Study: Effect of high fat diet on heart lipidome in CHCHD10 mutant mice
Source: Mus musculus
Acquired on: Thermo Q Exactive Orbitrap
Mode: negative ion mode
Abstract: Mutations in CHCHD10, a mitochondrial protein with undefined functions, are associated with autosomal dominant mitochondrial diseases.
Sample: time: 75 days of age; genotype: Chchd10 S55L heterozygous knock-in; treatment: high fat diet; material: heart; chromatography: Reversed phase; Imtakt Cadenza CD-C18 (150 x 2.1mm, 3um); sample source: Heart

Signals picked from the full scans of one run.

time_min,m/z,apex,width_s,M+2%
16.07,1433.0605,1.0e5,7,-
16.07,733.5033,9.9e4,13,-
16.07,849.9208,7.2e4,5,-
16.09,1548.1130,4.3e5,10,-
16.09,908.5192,2.1e5,20,-
16.09,894.5511,1.8e5,15,-
16.09,1041.4879,7.5e4,7,-
16.11,859.5341,5.2e5,15,-
16.11,812.5236,3.9e5,10,20
16.11,887.5580,2.4e5,25,-
16.11,825.5251,1.8e5,12,-
16.11,1573.1244,9.6e4,9,-
16.11,1480.0577,8.1e4,6,-
16.11,212.7681,6.9e4,16,-
16.13,236.1051,9.1e4,68,-
16.13,1006.5337,9.0e4,13,-
16.13,970.5191,6.9e4,10,-
16.15,1544.0706,2.9e5,9,-
16.15,866.5469,1.7e5,16,-
16.15,870.5039,8.7e4,10,-
16.15,221.1543,7.4e4,75,-
16.15,976.5057,5.8e4,10,-
16.15,1004.5245,5.7e4,9,-
16.17,874.4825,1.8e5,12,-
16.17,1012.5503,1.2e5,12,-
16.17,961.5504,1.1e5,10,-
16.17,695.9953,9.5e4,19,-
16.17,1571.0906,9.4e4,9,-
16.17,1039.5078,9.0e4,9,-
16.17,830.4967,8.0e4,14,-
16.17,846.5876,7.4e4,9,-
16.17,379.2680,6.9e4,13,-
16.17,1478.0230,5.3e4,6,-
16.17,1502.0359,5.1e4,8,-
16.17,925.5099,5.0e4,10,-
16.17,928.5457,4.9e4,5,-
16.19,823.4869,2.2e5,12,-
16.19,1577.0777,8.4e4,13,-
16.19,695.4640,8.0e4,14,-
16.19,836.4821,7.7e4,10,-
16.19,822.4715,6.7e4,9,-
16.19,937.5428,5.9e4,7,-
16.19,993.5094,5.2e4,7,-
16.21,977.5384,4.7e5,13,30
16.21,801.5046,1.2e5,10,-
16.21,796.4676,7.4e4,8,-
16.21,960.5371,7.3e4,20,-
16.21,922.5698,5.3e4,12,-
16.21,248.9214,5.1e4,7,-
16.22,694.4817,2.8e5,12,-
16.22,994.5267,1.2e5,10,32
16.22,1045.5255,1.1e5,9,-
16.22,953.5356,8.8e4,17,-
16.22,294.1788,5.9e4,17,-
16.24,1576.0738,9.2e4,9,-
16.24,833.5109,6.3e4,9,-
16.24,724.4937,5.6e4,10,-
16.24,891.4728,5.6e4,7,-
16.24,1222.7498,5.4e4,9,-
16.24,1510.0299,4.9e4,7,-
16.26,838.5007,5.2e5,10,-
16.26,712.4928,3.1e5,14,12
16.26,855.4916,1.8e5,10,-
16.26,839.5434,1.7e5,13,-
16.26,906.4882,1.6e5,8,-
16.26,828.4728,7.3e4,9,-
16.26,822.5666,6.3e4,9,-
16.26,900.4714,5.5e4,8,-
16.28,845.5541,7.4e4,8,-
16.28,547.5069,6.6e4,9,-
16.28,886.5063,6.6e4,6,-
16.28,854.4771,5.5e4,9,-
16.30,805.5252,2.3e5,10,-
16.30,836.5813,2.2e5,10,-
16.30,767.5191,1.5e5,9,-
16.30,951.5275,1.4e5,12,-
16.30,650.9492,8.3e4,15,-
16.30,873.5109,7.7e4,6,-
16.30,721.4807,6.4e4,12,-
16.30,564.4971,6.0e4,8,-
16.30,560.4759,4.9e4,14,-
16.32,784.5135,1.9e5,15,-
16.32,906.6167,1.8e5,8,-
16.32,1473.0790,1.6e5,8,58
16.32,900.5285,1.5e5,9,-
16.32,732.4979,6.4e4,7,-
16.32,968.5139,5.5e4,12,-
16.32,309.1703,5.0e4,15,-
16.34,832.5436,4.9e5,10,-
16.34,831.5281,3.4e5,10,-
16.34,818.5169,2.6e5,9,-
16.34,1553.1258,2.0e5,12,47
16.34,1165.9883,1.7e5,183,-
16.34,762.5737,1.2e5,9,-
16.34,1441.0828,1.2e5,9,-
16.34,1535.1063,9.6e4,7,-
16.34,1443.1059,8.7e4,6,-
16.36,1518.1197,3.7e5,8,44
16.36,877.5247,3.6e5,12,13
16.36,799.5395,3.4e5,12,-
16.36,1467.1233,2.2e5,7,-
16.36,1454.0978,1.6e5,6,-
16.36,675.5201,1.3e5,13,-
16.36,806.5315,1.2e5,14,-
16.36,888.6451,1.2e5,8,-
16.36,899.5158,1.1e5,9,-
16.36,1453.0961,1.0e5,9,-
16.36,934.4981,9.5e4,8,-
16.36,1586.1053,8.4e4,6,83
16.36,960.4814,5.5e4,6,-
16.38,895.4956,1.3e5,12,62
16.38,559.4725,1.3e5,28,-
16.38,945.5109,1.1e5,13,-
16.38,748.1053,8.0e4,8,-
16.38,312.1717,6.8e4,28,-
16.40,810.5282,5.5e5,14,-
16.40,720.4974,1.6e5,10,-
16.40,791.5900,7.6e4,7,-
16.40,265.1472,6.4e4,10,-
16.40,271.2270,6.0e4,5,-
16.42,809.5189,3.5e5,10,-
16.42,892.4901,2.4e5,9,-
16.42,634.8807,1.2e5,6,-
16.42,840.5737,1.1e5,8,-
16.44,834.5941,5.8e5,10,-
16.44,1559.0779,3.8e5,7,46
16.44,834.6354,2.2e5,9,-
16.44,937.4552,1.2e5,7,-
16.44,635.8807,8.3e4,12,-
16.46,747.4958,3.2e5,16,-
16.46,919.5047,3.1e5,12,-
16.46,860.5441,2.8e5,14,-
16.46,980.4546,1.4e5,6,-
16.46,1485.2061,1.3e5,7,-
16.46,975.4555,1.2e5,10,-
16.46,904.5974,1.1e5,7,-
16.48,924.4981,3.6e5,10,-
16.48,799.6287,2.6e5,9,-
16.48,851.6290,1.8e5,10,-
16.48,1266.9840,1.1e5,13,-
16.48,1566.0685,9.8e4,7,-
16.49,835.4497,3.5e5,9,-
16.49,1572.1681,3.3e5,7,63
16.49,208.6346,3.2e5,9,-
16.49,902.5170,2.9e5,10,-
16.49,872.4862,2.4e5,9,-
16.49,936.4545,1.4e5,7,-
16.49,208.8855,1.3e5,8,-
16.49,833.9063,1.1e5,8,-
16.49,208.7601,8.6e4,6,-
16.49,716.5055,5.1e4,12,-
16.51,781.6310,5.8e5,9,-
16.51,744.4978,5.1e5,12,-
16.51,722.6131,3.3e5,9,-
16.51,918.4796,2.5e5,10,-
16.51,979.4524,2.5e5,10,-
16.51,873.5488,2.4e5,9,-
16.51,962.5346,2.3e5,5,-
16.51,810.5662,9.3e4,12,-
16.53,850.6218,4.2e5,10,-
16.53,215.0097,2.4e5,161,-
16.53,772.6091,1.9e5,10,-
16.53,207.6351,1.4e5,6,-
16.53,957.5211,1.2e5,7,-
16.55,1366.9775,1.6e5,163,-
16.57,1564.1980,3.7e5,7,81
16.57,759.5180,2.8e5,11,-
16.57,910.5212,2.7e5,5,-
16.57,206.8938,1.9e5,8,-
16.57,874.5531,1.2e5,6,-
16.57,206.7682,8.2e4,5,-
16.59,206.6428,3.5e5,8,-
16.59,956.5185,2.6e5,10,-
16.59,879.5327,1.7e5,3,-
16.61,848.5429,4.2e5,13,-
16.61,792.5192,2.0e5,7,-
16.61,213.8258,2.0e5,6,-
16.63,694.9944,2.3e5,114,-
16.67,231.9312,4.4e5,32,-
16.67,890.5660,4.1e5,16,-
16.67,749.5137,3.7e5,9,-
16.69,792.5541,3.9e5,6,-
16.71,221.6410,5.0e5,11,-
16.71,884.8715,4.0e5,8,-
16.71,969.5103,3.0e5,16,-
16.71,887.2554,2.9e5,5,-
16.71,221.2672,2.4e5,8,-
16.71,221.8919,9.1e4,10,-
16.72,920.5658,4.4e5,16,-
16.72,1015.5092,4.2e5,15,-
16.72,1026.4758,3.9e5,10,-
16.74,842.5478,2.9e5,13,-
16.74,869.5697,2.6e5,11,-
16.74,221.5156,2.3e5,13,-
16.74,733.5010,9.7e4,9,-
16.76,821.5359,3.6e5,10,-
16.78,297.1525,1.0e5,24,-
16.80,339.1994,3.6e5,8,-
16.82,691.0012,3.0e5,13,-
16.82,825.5063,2.6e5,8,-
